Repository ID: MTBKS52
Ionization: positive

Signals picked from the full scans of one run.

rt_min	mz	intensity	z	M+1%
10.44	476.270	1.5e2	-	-
10.49	518.317	7.9e2	1	31
10.60	699.350	4.8e2	1	32
10.60	353.264	4.0e2	1	24
10.60	730.279	1.5e2	1	52
10.60	694.397	1.3e2	1	48
10.60	261.218	7.3e1	1	25
10.60	367.144	6.9e1	2	34
10.68	476.271	2.0e2	1	34
10.73	518.317	5.8e2	1	34
10.98	277.213	2.9e2	-	-
11.07	158.959	6.0e1	-	-
11.15	333.239	2.7e2	1	26
11.16	527.234	7.8e1	1	25
11.17	505.257	6.2e1	-	-
11.22	478.287	4.0e2	1	26
11.27	520.330	1.5e3	1	31
11.32	579.278	1.1e2	1	34
11.35	537.292	8.9e1	-	-
11.36	353.263	1.4e2	1	27
11.37	537.298	9.9e1	-	-
11.38	522.281	1.1e2	-	-
11.48	478.285	6.3e2	1	25
11.51	527.237	6.3e1	1	30
11.51	469.231	6.1e1	-	-
11.53	335.255	1.1e2	1	34
11.53	520.330	1.3e3	1	33
11.59	537.295	1.5e2	-	-
11.61	353.264	2.2e2	-	-
11.61	537.299	1.7e2	1	39
12.13	454.288	1.9e2	-	-
12.19	496.334	4.9e2	1	29
12.25	522.352	2.0e2	-	-
12.54	522.350	1.8e2	-	-
12.96	337.272	6.3e1	1	31
13.64	447.247	8.4e1	-	-
13.64	312.262	6.0e1	1	24
13.65	311.254	2.7e2	1	21
13.67	505.252	9.6e1	-	-
13.67	465.256	9.3e1	-	-
13.84	184.985	7.0e1	-	-
14.16	279.231	6.1e1	-	-
14.22	711.463	8.3e1	-	-
14.22	531.398	1.6e2	-	-
14.22	733.444	1.6e2	1	44
14.22	549.409	8.6e1	-	-
14.30	633.410	1.4e2	1	47
14.30	616.410	7.8e1	-	-
14.30	601.416	6.4e1	-	-
14.30	615.401	6.2e1	-	-
14.31	617.412	1.0e2	1	42
14.64	465.254	7.7e1	-	-
14.66	637.302	7.1e1	1	34
14.70	447.246	1.3e2	-	-
14.72	465.259	1.3e2	-	-
14.72	184.985	8.7e1	-	-
14.76	505.249	9.0e1	-	-
14.78	243.885	6.2e1	-	-
14.86	140.993	6.2e1	-	-
14.94	243.886	9.3e1	-	-
14.97	140.994	7.3e1	-	-
15.00	337.163	6.4e1	-	-
15.04	115.963	6.1e1	-	-
15.10	243.882	1.0e2	-	-
15.10	100.010	6.7e1	-	-
15.11	111.014	8.3e2	-	-
15.12	139.987	2.4e2	-	-
15.12	186.981	6.2e1	-	-
15.15	184.984	1.4e2	-	-
15.15	113.014	9.8e1	-	-
15.15	115.966	6.7e1	-	-
15.16	112.013	4.6e2	-	-
15.16	111.519	1.7e2	-	-
15.19	143.960	1.3e2	-	-
15.19	112.515	9.7e1	-	-
15.19	507.261	8.1e1	-	-
15.19	515.345	6.4e1	-	-
15.21	141.982	1.2e2	-	-
15.22	100.507	2.2e2	-	-
15.22	140.993	9.6e1	-	-
15.26	471.328	6.2e1	1	31
15.27	141.983	1.1e2	-	-
15.30	144.982	6.6e1	-	-
15.31	184.984	1.3e2	-	-
15.31	593.268	5.7e2	1	45
15.32	186.978	6.4e1	-	-
15.34	145.956	6.2e1	-	-
15.36	427.299	8.8e1	1	36
15.37	186.981	6.6e1	-	-
15.40	538.532	6.5e1	-	-
15.41	140.993	8.1e1	-	-
15.44	383.274	6.4e1	1	22
15.48	143.959	1.0e2	-	-
15.50	566.563	6.4e1	-	-
15.51	538.535	6.2e1	-	-
15.53	243.883	7.0e1	-	-
15.54	578.553	7.0e1	-	-
15.54	524.512	6.1e1	-	-
15.56	552.537	7.5e1	-	-
15.58	592.568	7.1e1	-	-
15.58	550.531	7.6e1	-	-
15.60	536.514	6.3e1	-	-
15.64	592.573	7.7e1	-	-
15.64	606.589	6.7e1	-	-
15.68	937.577	2.1e2	1	56
15.72	564.542	7.1e1	-	-
15.72	618.586	6.0e1	-	-
15.76	566.559	8.9e1	-	-
15.76	552.544	8.9e1	-	-
15.76	592.575	8.5e1	-	-
15.76	620.601	7.3e1	-	-
15.76	554.560	6.7e1	-	-
15.77	636.634	6.2e1	-	-
15.78	538.528	7.3e1	-	-
15.78	580.568	7.2e1	-	-
15.78	568.573	6.5e1	-	-
15.78	397.206	6.0e1	-	-
15.79	395.217	1.3e2	1	25
15.80	562.531	6.2e1	-	-
15.81	580.577	8.6e1	-	-
15.81	524.512	6.1e1	-	-
15.83	618.591	6.4e1	-	-
15.85	562.525	6.9e1	-	-
15.86	606.588	7.4e1	-	-
15.86	568.579	6.1e1	-	-
15.88	616.574	6.2e1	-	-
15.88	596.605	6.2e1	-	-
15.90	590.559	7.9e1	-	-
15.92	552.543	8.0e1	-	-
15.93	606.591	7.7e1	-	-
15.93	536.513	6.2e1	-	-
15.94	441.309	7.6e1	-	-
15.94	634.614	6.5e1	-	-
15.94	813.511	6.2e1	-	-
15.95	634.624	6.5e1	-	-
15.96	284.291	2.6e2	-	-
15.96	592.574	9.6e1	-	-
15.99	578.559	9.2e1	-	-
15.99	599.404	6.2e1	-	-
16.00	600.408	6.9e1	1	56
16.00	554.557	6.8e1	-	-
16.01	608.604	7.4e1	-	-
16.01	624.638	6.3e1	-	-
16.02	564.543	8.3e1	1	50
16.02	650.646	6.7e1	-	-
16.02	310.302	1.0e3	1	28
16.02	367.282	1.8e2	-	-
16.02	566.560	9.0e1	-	-
16.03	632.605	6.1e1	-	-
16.04	580.576	9.4e1	-	-
16.04	594.595	8.8e1	-	-
16.06	648.635	6.6e1	-	-
16.07	610.618	7.0e1	-	-
16.07	632.605	6.4e1	-	-
16.07	550.525	6.2e1	-	-
16.08	594.587	8.1e1	-	-
16.10	636.635	7.0e1	-	-
16.10	596.604	6.7e1	-	-
16.10	576.546	6.3e1	-	-
16.12	604.574	7.6e1	-	-
16.12	624.629	6.5e1	-	-
16.13	606.591	8.7e1	-	-
16.14	580.569	7.7e1	-	-
16.14	650.650	6.1e1	-	-
16.16	622.619	7.3e1	1	63
16.18	336.321	3.6e2	1	26
16.18	319.295	8.6e1	-	-
16.19	568.574	7.7e1	-	-
16.19	582.590	7.5e1	1	38
16.19	620.604	8.2e1	-	-
16.20	596.597	6.0e1	-	-
16.22	580.572	9.2e1	-	-
16.23	622.614	7.3e1	-	-
16.23	538.525	6.1e1	-	-
16.25	633.146	9.5e1	1	48
16.25	592.573	8.8e1	-	-
16.28	620.612	6.8e1	-	-
16.28	596.606	6.3e1	1	50
16.29	646.622	6.5e1	-	-
16.29	564.538	6.2e1	-	-
16.30	622.621	8.0e1	-	-
16.31	607.284	1.0e2	-	-
16.33	608.605	8.6e1	-	-
16.33	606.591	8.1e1	-	-
16.33	566.553	7.7e1	1	53
16.37	618.588	7.4e1	-	-
16.37	610.613	6.3e1	1	47
16.38	662.655	6.3e1	-	-
16.39	594.589	8.5e1	-	-
16.41	566.559	7.3e1	-	-
16.42	610.176	1.2e2	1	54
16.43	632.604	7.0e1	-	-
16.46	636.634	7.7e1	-	-
16.48	144.982	7.2e1	-	-
16.50	648.624	7.1e1	-	-
16.50	552.545	7.0e1	-	-
16.53	634.616	8.0e1	-	-
16.53	662.644	6.0e1	-	-
16.55	101.069	1.3e2	-	-
16.57	622.617	7.7e1	-	-
16.57	646.617	6.3e1	-	-
16.57	606.590	8.1e1	-	-
16.57	552.539	7.0e1	-	-
16.58	618.588	7.1e1	-	-
16.60	678.667	6.0e1	-	-
16.65	803.536	2.9e2	1	54
16.66	413.257	1.3e3	-	-
16.66	391.279	4.5e2	1	30
16.66	414.266	4.0e2	1	20
16.66	149.022	1.4e2	-	-
16.66	604.571	7.3e1	-	-
16.66	279.158	6.6e1	-	-
16.68	783.568	6.9e1	-	-
16.68	393.293	3.4e2	1	27
16.73	648.630	7.3e1	1	56
16.73	564.542	6.5e1	-	-
16.73	634.622	7.4e1	-	-
16.73	568.577	6.4e1	-	-
16.76	592.569	7.7e1	-	-
16.76	666.657	6.1e1	-	-
16.79	578.560	7.0e1	-	-
16.79	536.162	1.1e2	1	47
16.80	632.599	7.1e1	-	-
16.80	622.620	6.5e1	-	-
16.82	620.603	7.7e1	-	-
16.82	618.589	6.5e1	-	-
16.82	636.632	6.4e1	-	-
16.84	594.592	9.0e1	1	55
16.85	632.592	6.5e1	-	-
16.86	618.579	7.9e1	-	-
16.87	652.641	6.3e1	-	-
16.88	624.621	6.4e1	-	-
16.89	568.568	6.0e1	-	-
16.90	622.610	7.9e1	-	-
16.90	578.562	6.9e1	-	-
16.90	594.584	8.2e1	-	-
16.90	622.621	7.8e1	-	-
16.90	662.643	6.1e1	-	-
16.91	568.577	6.9e1	-	-
16.92	566.564	6.4e1	-	-
16.93	636.639	6.8e1	-	-
16.95	610.613	6.3e1	-	-
16.96	957.544	1.6e2	1	46
16.99	338.307	2.6e3	-	-
16.99	339.510	9.6e1	-	-
17.00	675.667	9.6e2	1	49
17.00	338.871	8.4e2	-	-
17.00	250.175	4.8e2	-	-
17.00	321.311	4.2e2	1	30
17.00	338.774	3.1e2	-	-
17.00	340.029	2.7e2	-	-
17.00	266.168	1.9e2	-	-
17.00	406.323	1.9e2	-	-
17.00	228.193	1.8e2	1	12
17.00	360.325	1.1e2	1	26
17.00	303.303	6.9e1	-	-
17.00	284.181	6.5e1	-	-
17.01	959.560	5.4e2	1	61
17.01	312.323	1.8e2	-	-
17.01	954.602	8.6e1	-	-
17.05	632.599	6.9e1	-	-
17.05	678.669	6.4e1	-	-
17.05	621.609	6.3e1	-	-
17.06	893.481	7.0e1	1	67
17.06	674.640	6.7e1	-	-
17.06	538.526	6.4e1	-	-
17.06	933.510	1.1e2	1	59
17.06	536.511	6.3e1	-	-
17.07	690.673	6.8e1	-	-
17.07	609.603	6.7e1	-	-
17.08	662.646	8.7e1	-	-
17.08	413.266	6.3e1	-	-
17.09	419.311	1.5e2	1	42
17.09	664.656	7.2e1	-	-
17.09	624.626	7.2e1	-	-
17.09	591.554	6.4e1	-	-
17.10	441.292	3.1e2	-	-
17.10	694.494	9.6e1	1	45
17.10	610.616	9.0e1	-	-
17.10	540.538	6.1e1	-	-
17.11	685.428	3.7e2	1	55
17.11	764.527	3.0e2	1	53
17.11	709.505	1.1e2	-	-
17.12	750.513	5.9e2	1	53
17.12	708.503	2.0e2	1	51
17.12	763.510	1.9e2	-	-
17.12	742.491	7.8e1	1	47
17.12	616.568	6.8e1	-	-
17.12	663.448	1.6e2	1	55
17.12	592.574	1.0e2	-	-
17.12	660.620	9.2e1	-	-
17.12	568.570	8.1e1	1	47
17.12	550.526	7.5e1	-	-
17.12	576.538	6.9e1	-	-
17.13	442.296	9.7e1	-	-
17.13	652.645	8.5e1	-	-
17.13	644.600	7.0e1	-	-
17.14	635.613	7.0e1	-	-
17.14	158.964	6.9e1	-	-
17.15	658.620	6.9e1	-	-
17.15	588.538	6.4e1	-	-
17.16	592.576	1.1e2	-	-
17.16	636.630	9.2e1	-	-
17.16	650.647	9.2e1	-	-
17.16	666.671	6.7e1	-	-
17.16	663.648	6.1e1	-	-
17.17	606.588	1.1e2	-	-
17.17	632.600	9.2e1	-	-
17.17	678.665	8.0e1	-	-
17.17	674.639	7.8e1	-	-
17.17	672.629	7.2e1	-	-
17.17	581.571	6.5e1	-	-
17.17	273.164	6.3e1	-	-
17.18	633.605	6.6e1	-	-
17.19	265.961	9.0e1	-	-
17.19	692.681	7.5e1	-	-
17.20	620.601	1.2e2	-	-
17.20	618.586	1.0e2	-	-
17.20	634.616	1.0e2	-	-
17.20	590.557	9.1e1	-	-
17.20	596.608	8.6e1	-	-
17.20	582.586	8.4e1	-	-
17.20	562.524	7.7e1	-	-
17.20	674.648	7.1e1	-	-
17.21	636.629	1.0e2	-	-
17.21	664.652	8.2e1	-	-
17.22	648.631	9.9e1	-	-
17.22	554.556	7.6e1	-	-
17.22	595.590	6.7e1	-	-
17.23	580.570	1.1e2	-	-
17.23	634.606	1.0e2	-	-
17.23	646.614	9.2e1	1	66
17.23	649.635	6.9e1	-	-
17.23	609.603	6.9e1	-	-
17.23	602.553	6.7e1	-	-
17.23	548.507	6.4e1	-	-
17.23	614.537	6.3e1	-	-
17.24	664.663	8.1e1	-	-
17.25	596.602	9.4e1	-	-
17.25	702.670	6.1e1	-	-
17.26	662.646	9.0e1	-	-
17.27	692.680	7.5e1	-	-
17.27	623.613	7.1e1	-	-
17.28	594.587	1.2e2	1	57
17.28	618.581	9.5e1	-	-
17.28	576.537	8.1e1	-	-
17.28	566.562	1.0e2	-	-
17.28	265.958	8.8e1	-	-
17.28	676.648	8.7e1	-	-
17.28	538.528	7.1e1	1	55
17.29	604.569	9.9e1	-	-
17.29	660.631	8.7e1	-	-
17.29	582.585	8.3e1	1	52
17.29	619.584	7.1e1	-	-
17.29	658.616	7.0e1	-	-
17.30	622.619	1.1e2	-	-
17.30	421.322	8.6e1	-	-
17.30	593.570	7.7e1	-	-
17.30	607.587	7.4e1	-	-
17.30	430.908	6.0e1	-	-
17.31	644.603	8.1e1	-	-
17.31	658.621	6.1e1	-	-
17.32	621.427	4.7e2	1	35
17.32	622.612	1.0e2	-	-
17.32	624.639	6.7e1	-	-
17.33	564.539	8.8e1	-	-
17.33	524.512	6.0e1	-	-
17.34	552.540	8.5e1	-	-
17.34	706.676	6.5e1	-	-
17.34	672.631	6.4e1	-	-
17.34	821.529	2.0e2	-	-
17.34	536.510	6.5e1	-	-
17.35	638.647	7.0e1	-	-
17.35	635.610	6.5e1	-	-
17.36	664.652	8.1e1	-	-
17.37	608.602	1.1e2	-	-
17.37	678.671	7.4e1	-	-
17.37	644.595	6.7e1	-	-
17.37	623.620	6.7e1	-	-
17.38	588.538	6.0e1	-	-
17.39	694.680	7.6e1	-	-
17.39	650.646	9.0e1	-	-
17.39	582.592	7.4e1	-	-
17.39	550.534	6.8e1	-	-
17.39	647.619	6.3e1	-	-
17.40	582.585	9.0e1	-	-
17.40	664.661	8.4e1	-	-
17.41	649.626	6.9e1	-	-
17.42	578.556	9.8e1	-	-
17.43	564.546	8.8e1	-	-
17.43	690.674	7.5e1	-	-
17.43	616.574	6.5e1	-	-
17.44	797.511	4.4e3	1	49
17.44	771.458	4.8e2	1	49
17.44	792.554	3.9e2	1	56
17.44	821.532	3.9e2	1	51
17.44	865.494	3.1e2	-	-
17.44	753.398	1.8e2	-	-
17.44	732.432	1.5e2	-	-
17.44	813.485	1.2e2	-	-
